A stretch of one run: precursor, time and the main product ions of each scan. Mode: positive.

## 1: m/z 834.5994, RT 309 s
184.073 8
256.958 3
264.272 7
282.283 1
462.459 1
474.462 5
492.478 38
510.471 2
510.490 5
522.353 4
574.475 1
577.512 2
649.523 46
654.541 3
672.533 1
675.545 1
678.508 4
684.535 1
702.506 3
747.519 6
776.465 4
776.574 58
781.533 1
790.489 3
803.481 3
816.576 49
817.520 1
834.589 100

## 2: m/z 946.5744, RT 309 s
339.292 2
601.624 1
603.533 100
678.498 2
700.471 2
886.420 1
886.476 1
929.546 57
946.576 13

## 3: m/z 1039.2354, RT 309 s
146.981 1
517.416 4
641.401 11
641.417 2
641.440 1
700.489 78
701.477 4
716.474 3
977.500 1
1039.231 100

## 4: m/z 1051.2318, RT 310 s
132.141 2
641.406 5
678.509 2
700.489 85
700.527 13
701.517 2
723.554 14
724.508 26
724.549 12
947.447 8
991.387 12
1051.241 100

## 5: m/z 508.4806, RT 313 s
59.063 14
88.112 1
97.072 1
118.090 1
118.125 10
132.136 1
435.233 3
467.362 1
491.290 1
491.449 2
508.484 100

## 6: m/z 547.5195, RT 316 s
147.111 1
209.198 2
210.183 26
227.209 9
381.214 2
530.352 2
530.488 8
547.519 100

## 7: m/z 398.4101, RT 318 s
59.064 100
59.084 5
88.117 2
102.132 3
184.069 2
340.359 72
353.353 5
381.352 12
398.408 85

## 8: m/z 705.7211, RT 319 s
86.098 2
125.000 4
184.073 100
185.076 39
331.336 2
340.358 54
349.348 7
366.374 62
703.265 5

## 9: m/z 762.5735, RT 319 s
184.073 14
577.509 1
621.546 3
704.520 100
762.572 29

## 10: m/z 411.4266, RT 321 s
59.066 4
88.114 2
107.090 2
132.133 7
149.017 2
152.030 3
165.083 3
169.035 2
327.281 11
353.307 3
366.381 5
394.293 5
411.429 100

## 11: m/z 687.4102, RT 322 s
85.029 3
138.055 24
168.064 28
186.079 10
204.084 43
264.272 21
282.287 4
285.233 3
366.138 59
490.499 13
490.527 4
502.496 14
512.192 51
520.506 85
524.349 11
538.500 4
538.530 10
545.455 6
546.433 12
546.459 100
572.502 5
605.372 30
605.865 4
614.376 36
678.394 20
678.896 8
682.558 36
687.407 69

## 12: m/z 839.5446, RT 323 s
184.074 3
339.290 3
578.510 1
579.524 3
623.503 100
650.520 2
780.529 1
780.560 2
781.553 31
822.529 19
839.557 38

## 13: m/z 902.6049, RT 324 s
339.289 7
625.515 100
885.545 21

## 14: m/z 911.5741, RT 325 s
146.044 1
341.304 1
429.373 11
430.375 11
447.378 2
448.387 1
465.416 1
651.531 100
726.551 6
780.549 2
894.546 14
894.756 3
911.570 49

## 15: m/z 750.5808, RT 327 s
184.073 17
567.437 5
691.430 6
692.522 100

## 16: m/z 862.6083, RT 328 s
184.072 10
585.525 4
601.518 3
602.520 19
730.538 2
731.542 6
804.552 100
845.550 1
862.604 33

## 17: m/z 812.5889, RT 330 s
184.073 11
535.510 1
627.525 3
754.537 100
812.589 30

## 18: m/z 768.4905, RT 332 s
162.955 5
184.072 100
313.274 14
314.278 17
315.279 12
339.291 18
340.292 18
341.294 11
550.505 4
551.488 6
552.496 16
585.438 4
627.535 4
653.542 5
686.517 8
709.420 46
733.532 8
750.555 6
751.513 5
751.541 17
766.079 4

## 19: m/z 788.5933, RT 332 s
184.072 12
730.535 100
788.589 22

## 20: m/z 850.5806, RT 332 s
184.071 11
522.344 2
573.499 1
590.519 1
590.581 1
601.528 2
634.519 2
651.505 1
651.536 3
719.538 6
752.508 1
768.475 2
790.490 2
792.552 20
832.559 2
832.588 7
833.511 1
833.541 1
850.589 100

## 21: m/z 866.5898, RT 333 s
184.074 2
339.287 1
361.270 2
363.287 3
365.301 1
387.280 1
389.306 3
391.322 2
589.515 40
649.518 11
650.433 2
650.521 100
808.571 25
831.551 1
849.546 28

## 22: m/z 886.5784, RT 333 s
341.302 5
342.307 3
550.491 1
584.332 1
609.522 75
625.518 19
626.520 100
701.547 21
726.508 1
730.536 1
828.603 1
869.552 30

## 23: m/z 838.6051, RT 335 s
184.073 10
561.524 1
653.542 3
780.552 100
838.603 23

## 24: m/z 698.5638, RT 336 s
105.071 2
250.253 4
262.253 24
264.270 7
280.268 6
282.283 3
343.322 1
413.325 3
442.325 1
488.489 3
500.479 13
502.502 1
513.231 1
513.250 3
518.493 48
533.400 1
536.501 9
569.298 6
591.375 1
625.339 1
625.363 7
647.410 1
653.393 1
653.441 8
663.548 1
680.546 100
681.423 40

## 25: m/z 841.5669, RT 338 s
625.517 100
783.563 2
824.541 19
841.568 21

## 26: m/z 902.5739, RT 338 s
341.305 4
613.518 2
625.517 100
885.543 17
902.570 36

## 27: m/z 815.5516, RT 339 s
184.073 11
185.077 2
313.274 3
599.503 56
630.547 1
756.552 7
757.557 100
798.524 11

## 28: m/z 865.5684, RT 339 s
184.072 5
649.517 100
806.566 4
807.570 60
848.539 19
865.579 38

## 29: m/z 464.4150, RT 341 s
74.098 1
111.118 1
139.075 2
151.076 1
153.089 3
169.087 12
181.121 1
343.005 1
349.311 1
405.373 100
417.325 1
429.370 5
447.384 40
464.409 14

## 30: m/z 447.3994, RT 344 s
107.085 3
135.080 17
137.096 2
139.076 2
149.097 2
153.091 2
163.075 15
163.110 3
165.091 83
177.091 3
179.107 1
181.086 6
191.106 2
205.122 4
219.137 2
383.362 3
401.352 2
401.379 6
411.358 2
429.372 100

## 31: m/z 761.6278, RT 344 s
184.073 26
576.509 1
685.562 1
703.571 100
761.622 18

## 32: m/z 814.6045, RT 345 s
184.073 12
629.541 2
756.550 100
814.601 25

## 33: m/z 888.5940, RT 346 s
184.075 12
342.302 2
376.281 1
577.514 2
605.550 24
611.540 100
627.535 11
628.535 87
702.550 3
703.569 45
704.579 2
756.538 5
756.560 6
757.551 28
768.505 1
828.511 4
830.566 68
871.498 1
871.560 54

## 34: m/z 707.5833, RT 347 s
86.098 2
125.000 6
184.072 100
185.076 50
186.077 2
469.311 2
524.474 2
705.276 7

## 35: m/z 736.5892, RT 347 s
184.072 41
313.273 5
474.298 2
475.302 3
482.358 3
520.519 3
551.502 100
553.475 6
557.531 4
595.467 5
595.495 2
610.415 3
677.462 7
678.544 9
706.507 3
706.544 4
719.549 3
719.591 8
728.516 13

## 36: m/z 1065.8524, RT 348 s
184.075 16
204.084 7
666.465 8
666.511 12
703.552 11
703.583 38
703.608 16
706.542 100
707.539 64
719.550 8
725.525 21
725.560 30
725.598 8
731.525 17
731.554 4
1065.847 5

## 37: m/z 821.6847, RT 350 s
184.073 13
603.522 2
605.532 2
706.536 100
804.566 1

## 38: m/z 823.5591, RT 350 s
102.056 7
184.072 28
185.073 1
279.267 2
324.285 8
385.274 5
496.337 14
524.368 1
566.287 15
607.508 35
638.537 7
640.530 13
706.534 100
707.538 8
708.542 24
806.526 39

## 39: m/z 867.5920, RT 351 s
365.306 1
590.534 1
607.557 2
651.533 100
850.554 20
867.583 23

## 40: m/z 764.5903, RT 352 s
184.072 15
577.517 1
578.522 1
579.526 8
623.502 17
706.536 100

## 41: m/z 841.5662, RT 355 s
184.073 14
185.077 1
341.305 3
625.516 100
628.540 2
651.521 1
652.533 1
654.552 2
656.556 5
756.542 2
782.579 8
783.571 100
824.540 20

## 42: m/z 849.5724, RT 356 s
102.057 6
184.073 18
222.014 6
305.281 2
326.242 2
350.305 8
385.274 5
496.340 3
522.317 3
566.286 15
606.557 3
628.542 2
633.523 33
650.524 2
666.538 1
666.559 1
707.533 1
732.552 100
733.555 9
734.557 20
762.585 1
832.550 37

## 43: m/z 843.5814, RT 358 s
627.533 100
654.559 1
756.554 2
785.575 3
826.554 18
843.582 24

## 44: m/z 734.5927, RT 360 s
86.098 3
125.000 6
184.073 100
185.076 62
186.077 36
732.204 9

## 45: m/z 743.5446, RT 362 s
146.983 3
184.074 30
185.077 2
476.317 2
478.325 1
538.489 1
549.491 5
560.474 2
571.468 12
600.509 3
601.515 2
602.514 11
684.468 4
695.462 17
725.581 2
732.553 100
732.647 1
733.556 5
734.550 2
743.554 97

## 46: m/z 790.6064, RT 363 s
184.073 14
603.533 2
604.535 3
605.541 15
649.518 19
732.551 100

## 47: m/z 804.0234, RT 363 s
124.996 3
184.073 100
185.076 4
546.289 7
586.528 5
587.530 14
603.539 5
604.512 5
604.539 30
621.442 7
621.509 15
640.406 2
651.523 2
702.590 2
720.538 17
720.577 16
732.528 28
732.555 93
733.560 13
758.567 59
782.544 7
782.589 20
783.548 6
783.580 9
786.552 15
788.449 3
804.014 16

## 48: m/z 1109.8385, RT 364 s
184.073 12
571.466 5
695.458 7
696.467 2
718.617 1
720.546 11
721.556 7
732.552 100
733.559 40
733.814 1
754.531 93
755.536 42
756.541 2
758.557 1
981.679 1

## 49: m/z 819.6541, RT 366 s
184.073 1
603.533 100
630.552 1
732.551 9
761.575 1
802.556 16

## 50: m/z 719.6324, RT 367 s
86.098 1
125.000 3
184.073 100
185.076 44
186.078 19
539.522 1
557.536 2
701.586 7
717.295 2

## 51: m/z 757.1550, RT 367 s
125.000 3
146.982 3
184.072 100
185.073 11
476.313 3
477.322 6
478.336 10
502.310 3
517.317 3
534.517 3
571.445 5
572.475 4
573.475 4
574.498 2
597.499 4
598.490 6
603.534 4
695.461 11
696.467 9
697.479 3
721.471 3
721.496 2
722.494 5
732.559 50
733.554 54
754.522 19
754.547 26
755.535 56

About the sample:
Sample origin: Homo sapiens
This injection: strain: GSC 8-11; material: cultured cells; genotype: ACADM knockdown (shACADM6)
Study: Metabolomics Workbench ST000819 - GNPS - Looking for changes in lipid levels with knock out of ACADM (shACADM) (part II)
